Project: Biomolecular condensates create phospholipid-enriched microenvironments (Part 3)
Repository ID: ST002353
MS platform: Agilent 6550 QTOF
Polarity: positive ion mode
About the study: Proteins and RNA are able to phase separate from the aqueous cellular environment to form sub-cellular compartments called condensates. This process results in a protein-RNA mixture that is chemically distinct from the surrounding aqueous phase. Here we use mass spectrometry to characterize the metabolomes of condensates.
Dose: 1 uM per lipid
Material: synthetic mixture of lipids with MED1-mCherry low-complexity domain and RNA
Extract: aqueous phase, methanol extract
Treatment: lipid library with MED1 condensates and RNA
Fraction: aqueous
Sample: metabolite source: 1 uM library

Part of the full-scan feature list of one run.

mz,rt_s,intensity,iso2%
284.195,554,5.6e3,-
413.338,554,5.4e3,-
385.263,554,5.0e3,-
723.004,554,4.6e3,-
249.149,554,4.4e3,-
591.474,554,4.3e3,-
122.081,555,3.1e4,-
533.503,555,2.0e4,-
165.092,555,7.1e3,-
275.123,555,6.4e3,-
480.513,555,4.6e3,-
122.095,556,2.4e4,-
72.044,556,1.8e4,-
261.145,556,1.6e4,-
262.105,556,1.1e4,-
376.211,556,1.0e4,-
461.359,556,9.7e3,-
372.996,556,9.5e3,-
452.483,556,6.2e3,-
399.247,556,4.9e3,-
335.233,557,3.3e4,-
565.458,557,1.3e4,-
532.492,557,1.2e4,-
332.110,557,1.2e4,-
473.265,558,2.0e4,-
106.050,558,1.4e4,-
517.472,559,3.8e4,-
291.266,559,3.7e4,-
505.472,560,3.0e4,-
354.012,562,2.9e4,-
510.319,565,2.7e4,-
660.118,566,2.6e4,-
655.124,567,3.6e4,-
312.326,580,2.3e4,-
342.337,582,2.9e4,-
209.118,583,2.2e4,-
284.295,584,2.9e4,-
238.116,584,1.8e4,-
124.086,586,3.6e4,-
237.221,587,2.9e4,-
